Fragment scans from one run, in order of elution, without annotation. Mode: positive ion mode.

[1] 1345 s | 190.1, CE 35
[
130.0	20
148.0	3
171.9	100
]

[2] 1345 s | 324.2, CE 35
[
212.1	3
268.2	100
]

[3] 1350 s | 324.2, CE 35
[
212.0	3
268.2	100
]

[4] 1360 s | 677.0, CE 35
[
341.2	12
451.0	26
479.2	26
526.9	17
557.1	20
586.6	14
613.5	20
633.3	35
638.9	19
647.3	100
659.1	26
]

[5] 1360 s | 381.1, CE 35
[
173.0	8
179.0	33
201.0	53
218.9	43
247.1	16
249.0	65
305.3	30
317.4	11
321.0	9
322.4	12
323.1	47
335.1	20
337.5	9
362.9	100
]

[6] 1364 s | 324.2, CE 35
[
212.1	3
268.2	100
]

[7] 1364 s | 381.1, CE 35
[
179.1	18
200.9	100
219.0	82
249.0	83
265.0	18
287.0	32
295.2	16
305.2	17
319.0	22
323.1	37
335.1	50
337.0	42
362.2	38
363.1	82
]

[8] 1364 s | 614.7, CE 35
[
177.3	19
355.3	26
357.3	23
409.4	29
422.1	63
441.1	20
452.9	20
484.1	54
485.3	100
486.3	42
494.5	26
534.7	19
595.9	40
597.2	39
]

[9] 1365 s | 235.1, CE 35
[
179.1	38
189.1	6
190.0	100
193.1	5
207.0	6
217.0	20
]

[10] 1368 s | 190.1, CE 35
[
129.9	22
147.9	2
171.9	100
]

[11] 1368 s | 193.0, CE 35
[
80.9	2
136.9	3
146.8	22
148.0	4
148.9	3
151.0	4
156.9	7
164.9	12
174.9	100
175.9	3
]

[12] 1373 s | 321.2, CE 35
[
129.9	2
132.0	47
172.0	4
190.0	100
275.1	3
303.0	26
]

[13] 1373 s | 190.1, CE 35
[
129.9	20
171.9	100
]

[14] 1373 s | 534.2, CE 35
[
174.9	20
193.0	7
237.5	8
310.4	8
318.8	35
329.1	10
336.4	14
337.1	97
354.6	100
355.3	7
362.8	19
436.0	11
498.4	36
516.4	7
]

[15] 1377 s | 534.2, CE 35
[
175.0	11
192.9	13
300.9	13
304.4	4
319.0	52
337.0	100
354.0	17
354.8	72
436.1	4
445.3	4
481.2	4
498.9	46
516.1	17
516.7	8
]

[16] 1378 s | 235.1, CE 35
[
123.0	2
179.1	48
189.8	100
190.9	3
193.0	4
207.0	7
217.0	20
]

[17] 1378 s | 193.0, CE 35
[
80.8	2
116.9	3
137.0	3
146.9	27
148.0	5
149.1	4
150.9	2
157.0	5
164.1	2
165.0	12
174.9	100
176.0	3
]

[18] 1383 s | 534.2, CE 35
[
192.9	15
301.0	6
319.0	46
336.3	9
337.0	100
354.1	26
354.9	82
444.3	5
462.8	5
481.1	5
488.2	5
493.2	7
498.9	30
516.3	12
]

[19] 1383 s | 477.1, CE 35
[
301.0	100
397.1	2
441.0	5
459.1	9
]

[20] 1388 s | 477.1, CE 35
[
301.1	100
397.2	2
441.2	4
459.1	11
]

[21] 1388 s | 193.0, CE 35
[
147.0	14
148.0	3
149.0	3
151.1	3
157.0	4
165.0	7
174.8	100
175.9	3
]

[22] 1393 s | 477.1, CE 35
[
301.0	100
397.1	2
441.1	5
459.0	10
]

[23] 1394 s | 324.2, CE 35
[
212.1	3
268.1	100
]

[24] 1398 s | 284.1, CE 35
[
151.9	100
266.1	2
]

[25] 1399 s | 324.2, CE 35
[
132.0	2
212.1	4
268.1	100
]

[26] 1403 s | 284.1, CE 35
[
151.9	100
180.0	2
266.2	2
]

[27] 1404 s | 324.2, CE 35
[
132.1	3
212.1	3
268.1	100
]

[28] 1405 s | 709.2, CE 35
[
325.1	31
331.3	87
348.9	72
370.1	44
387.1	34
405.4	100
473.0	28
511.2	57
526.3	97
531.0	53
562.0	37
662.8	34
678.4	95
691.1	34
]

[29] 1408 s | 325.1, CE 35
[
212.0	4
268.1	100
269.2	17
271.0	3
288.8	11
306.9	2
]

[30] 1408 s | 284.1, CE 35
[
151.9	100
]

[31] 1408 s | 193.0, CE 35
[
116.9	2
146.9	17
148.1	4
149.0	3
151.1	3
156.8	4
165.1	6
170.0	9
174.8	100
176.0	4
183.3	3
]

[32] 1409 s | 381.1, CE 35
[
200.9	18
216.2	8
216.9	17
219.0	47
234.8	9
243.0	8
249.2	100
250.4	13
287.3	8
306.1	12
337.0	27
340.2	8
345.2	20
362.9	79
]

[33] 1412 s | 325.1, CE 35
[
212.1	3
268.2	100
269.1	18
271.1	3
289.0	10
]

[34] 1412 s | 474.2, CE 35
[
181.8	21
244.2	25
258.7	17
293.9	100
307.9	30
311.8	73
324.9	23
376.0	25
405.7	24
428.1	28
431.0	29
436.9	21
455.9	82
456.7	29
]

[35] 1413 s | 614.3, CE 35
[
277.1	22
353.2	15
355.1	19
356.0	28
407.7	16
416.4	31
422.2	19
452.2	14
484.1	16
485.2	100
521.5	13
524.0	48
567.3	17
596.3	58
]

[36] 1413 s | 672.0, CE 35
[
322.4	47
350.0	56
389.1	48
413.4	50
416.0	65
421.2	91
463.7	77
481.4	69
487.0	93
491.9	56
520.2	100
551.9	67
628.6	56
654.4	52
]

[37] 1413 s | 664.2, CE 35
[
289.0	28
306.8	26
364.6	86
400.1	23
438.5	22
496.7	54
524.0	20
542.1	55
551.5	30
627.3	17
628.4	100
646.5	44
648.5	44
652.4	82
]

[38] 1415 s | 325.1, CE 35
[
212.0	3
268.1	100
269.1	18
271.0	3
288.9	9
307.0	3
]

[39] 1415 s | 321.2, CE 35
[
132.0	27
172.0	6
190.0	100
275.0	2
277.1	2
303.1	40
]

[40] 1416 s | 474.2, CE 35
[
162.0	42
239.0	17
289.1	14
293.5	29
294.2	52
300.4	14
302.8	21
308.1	20
311.7	100
313.0	15
342.6	22
343.4	27
345.3	16
456.2	98
]

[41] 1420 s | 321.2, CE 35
[
132.0	27
171.9	5
189.9	100
303.1	15
]

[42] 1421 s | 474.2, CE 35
[
211.0	14
231.0	15
288.8	34
293.9	63
307.1	52
308.3	28
312.0	100
323.0	17
324.9	36
331.2	15
410.3	18
438.0	22
439.2	19
456.2	27
]

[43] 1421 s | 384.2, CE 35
[
131.9	100
253.0	2
352.0	2
366.0	2
]

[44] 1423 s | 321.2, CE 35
[
132.0	28
172.0	5
190.0	100
303.0	9
]

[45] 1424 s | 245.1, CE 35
[
112.9	100
169.9	10
217.0	2
227.0	16
]

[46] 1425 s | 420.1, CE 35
[
132.0	6
179.0	4
289.0	100
291.1	4
308.1	3
402.1	3
]

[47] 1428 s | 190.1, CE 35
[
129.9	21
147.9	2
171.9	100
]

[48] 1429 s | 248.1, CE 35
[
85.9	2
121.9	100
126.9	8
230.0	2
]

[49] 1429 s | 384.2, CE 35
[
132.0	100
253.0	4
366.1	4
]

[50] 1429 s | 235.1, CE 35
[
174.9	2
179.0	38
188.9	5
190.0	100
193.0	3
207.0	8
216.9	12
]

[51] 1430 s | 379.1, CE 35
[
130.0	7
162.1	7
171.9	7
179.0	13
190.0	100
201.0	7
260.9	6
291.1	6
319.0	8
333.1	17
334.1	7
343.1	7
350.9	9
361.1	47
]

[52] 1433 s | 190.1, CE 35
[
129.9	20
148.0	2
171.9	100
]

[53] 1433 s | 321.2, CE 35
[
129.6	6
132.0	43
133.0	41
175.9	15
189.9	100
191.0	94
193.0	27
260.1	7
262.0	7
276.0	8
278.0	8
280.1	6
294.5	10
304.1	45
]

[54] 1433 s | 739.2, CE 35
[
306.9	12
324.3	15
366.3	26
421.4	17
474.9	51
517.9	12
568.5	21
606.1	21
607.1	18
610.2	100
663.2	18
703.4	11
721.3	61
722.4	12
]

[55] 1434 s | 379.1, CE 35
[
130.0	14
171.9	11
178.9	5
190.0	100
200.9	6
247.2	5
288.9	9
292.1	6
330.9	6
333.2	15
334.3	6
343.2	8
361.0	57
369.5	6
]

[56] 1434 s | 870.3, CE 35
[
285.0	36
304.8	21
322.8	50
324.9	32
416.6	63
417.3	30
437.2	24
454.7	67
457.0	58
474.8	100
606.8	76
607.5	28
720.9	33
738.9	54
]

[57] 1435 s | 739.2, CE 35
[
303.4	14
324.1	18
324.9	16
366.1	41
475.0	39
535.8	14
556.0	12
606.9	27
610.2	77
611.2	11
643.2	18
655.1	12
663.8	12
721.2	100
]

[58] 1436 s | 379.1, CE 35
[
129.9	8
172.0	12
190.1	100
200.0	4
201.0	8
219.3	5
250.2	8
306.2	3
333.1	6
334.2	5
351.1	4
360.6	6
361.2	26
369.7	9
]

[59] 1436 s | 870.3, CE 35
[
284.9	100
287.2	21
325.1	43
417.2	25
418.7	21
426.8	26
436.8	28
454.8	43
456.9	30
474.7	84
606.8	96
720.4	44
738.3	29
739.0	60
]

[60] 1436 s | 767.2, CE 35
[
339.2	28
345.1	19
351.2	49
365.1	43
465.7	66
472.4	100
557.2	26
574.5	36
578.2	31
579.0	18
700.8	36
706.5	30
748.6	64
749.3	89
]

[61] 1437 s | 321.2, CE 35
[
130.0	10
131.9	40
132.9	38
143.0	5
175.8	16
190.0	100
190.9	67
193.0	19
276.0	8
278.1	7
286.2	6
294.2	7
304.0	38
305.2	8
]

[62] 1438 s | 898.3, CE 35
[
285.0	16
305.0	14
351.0	100
353.0	11
446.5	10
458.8	16
465.1	21
481.2	16
482.1	26
502.4	12
503.1	14
591.1	15
617.3	21
635.0	73
]

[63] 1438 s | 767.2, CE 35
[
353.0	37
370.5	73
450.5	33
575.2	23
586.9	78
616.2	100
635.3	59
749.5	22
]

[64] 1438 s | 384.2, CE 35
[
132.0	100
253.1	3
366.1	3
]

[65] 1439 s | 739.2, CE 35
[
297.1	11
366.1	25
390.7	11
450.4	14
475.1	15
532.9	13
535.1	13
561.1	12
573.3	21
592.2	12
610.3	81
658.2	12
703.2	64
721.2	100
]

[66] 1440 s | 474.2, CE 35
[
162.8	13
179.1	6
288.4	10
293.9	100
306.8	19
307.9	11
312.0	54
324.5	18
325.1	17
341.1	10
356.2	7
413.9	7
447.0	10
456.3	42
]

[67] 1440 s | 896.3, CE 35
[
265.1	28
307.1	35
311.0	18
350.8	100
351.9	33
352.9	20
429.7	15
438.8	33
447.1	14
458.8	49
482.8	41
502.7	50
635.0	94
767.0	49
]

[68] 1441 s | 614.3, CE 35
[
277.0	36
307.1	34
308.1	15
422.2	80
424.7	40
434.1	25
465.0	19
484.2	14
485.1	41
516.1	40
565.8	19
588.8	27
596.2	100
597.5	21
]

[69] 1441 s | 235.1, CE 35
[
175.1	2
179.1	49
189.1	5
190.0	100
191.0	3
192.8	4
205.0	2
207.1	6
217.1	17
]

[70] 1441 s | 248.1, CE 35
[
121.9	100
126.9	8
230.2	2
]

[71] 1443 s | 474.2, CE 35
[
259.0	11
288.8	10
294.0	74
307.0	14
311.9	100
324.9	29
327.0	11
341.7	7
342.6	20
433.1	8
438.0	18
442.2	6
452.3	13
456.2	37
]

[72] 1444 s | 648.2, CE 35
[
192.7	7
290.9	5
294.1	5
300.9	10
319.0	26
336.9	69
354.9	6
444.6	4
445.4	4
463.1	4
468.3	4
485.5	11
486.1	100
630.1	3
]

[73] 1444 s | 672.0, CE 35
[
363.1	98
405.9	46
422.7	32
479.2	55
483.6	56
484.2	38
522.3	34
539.0	77
539.7	100
541.0	68
543.2	32
637.0	44
653.3	42
654.0	32
]

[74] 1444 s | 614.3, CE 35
[
230.1	6
297.3	6
393.3	16
404.2	7
422.2	100
425.1	53
433.3	6
434.1	39
465.5	13
467.2	13
483.1	17
484.2	12
582.2	6
596.1	13
]

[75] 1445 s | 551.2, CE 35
[
186.0	52
267.1	13
279.2	27
297.2	77
315.2	42
365.2	16
366.3	6
400.3	69
405.2	6
418.2	100
422.3	30
436.3	6
515.3	31
533.2	83
]

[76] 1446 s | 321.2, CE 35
[
130.0	2
131.9	40
171.9	5
189.9	100
]

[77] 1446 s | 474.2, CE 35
[
145.2	5
163.3	10
211.8	7
230.3	8
239.1	9
289.0	12
293.9	50
300.4	6
311.9	100
325.1	36
373.2	10
384.5	5
430.3	10
456.1	40
]

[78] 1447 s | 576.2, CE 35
[
211.1	5
229.0	4
241.0	16
259.0	16
264.8	7
277.1	4
295.0	100
312.8	14
390.7	6
396.3	2
426.3	8
427.0	18
444.8	4
558.2	15
]

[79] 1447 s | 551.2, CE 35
[
169.0	5
186.0	54
267.1	11
279.2	21
297.1	87
315.2	37
365.2	13
366.3	5
400.3	61
405.2	4
418.2	100
422.3	38
515.2	24
533.3	73
]

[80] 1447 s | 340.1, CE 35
[
132.0	45
208.9	100
]

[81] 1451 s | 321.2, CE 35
[
129.9	2
132.0	42
171.9	5
189.9	100
303.0	6
]

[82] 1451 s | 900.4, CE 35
[
294.8	23
324.9	40
420.6	4
426.7	11
456.2	21
456.9	100
486.5	5
487.2	5
504.9	7
552.5	3
588.8	84
618.8	35
636.6	19
750.8	8
]

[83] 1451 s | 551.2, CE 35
[
169.1	8
186.1	49
267.1	14
279.2	31
297.2	93
315.1	37
365.2	14
382.3	5
400.3	66
405.3	7
418.3	100
422.3	30
515.3	24
533.2	79
]

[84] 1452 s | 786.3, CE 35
[
342.1	7
427.0	7
456.9	26
483.3	8
505.2	12
588.9	100
618.8	19
636.9	37
655.1	10
657.2	9
727.3	19
750.5	25
751.3	9
769.0	13
]

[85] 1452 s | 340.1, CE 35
[
132.0	45
208.9	100
]

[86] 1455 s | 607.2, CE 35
[
288.6	22
369.1	11
427.1	100
445.1	56
456.7	66
474.9	50
484.9	20
502.3	12
510.8	32
556.9	7
561.0	14
578.5	9
588.8	92
589.6	26
]

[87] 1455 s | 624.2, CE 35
[
325.1	3
456.8	14
474.4	16
475.1	40
588.8	19
606.1	6
606.9	100
]

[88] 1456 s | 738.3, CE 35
[
258.9	4
264.8	3
294.9	28
312.7	5
325.0	25
342.8	3
420.9	2
426.9	9
456.4	25
457.0	61
474.9	100
588.4	3
589.1	11
606.7	20
]

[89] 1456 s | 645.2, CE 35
[
328.2	4
423.2	4
482.5	3
505.2	8
513.2	100
516.3	4
579.6	5
585.4	49
587.1	2
609.0	3
627.2	4
]

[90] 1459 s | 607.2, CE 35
[
254.4	9
294.5	13
295.1	7
324.3	11
325.2	12
414.9	7
427.0	98
442.0	11
445.1	27
456.8	69
475.0	100
518.4	27
561.1	13
588.9	81
]

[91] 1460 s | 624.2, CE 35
[
295.0	2
426.8	4
456.9	19
474.8	64
588.4	3
589.0	19
606.8	100
]

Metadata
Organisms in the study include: Daucus carota, Capsicum annuum, Malus pumila, Brassica oleracea var. italica
Acquired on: LTQ-FT (Thermo Fisher Scientific)
This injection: organism: Fragaria x ananassa; isolate: KDRI2022_SE62_KP015; tissue: fruit
Project: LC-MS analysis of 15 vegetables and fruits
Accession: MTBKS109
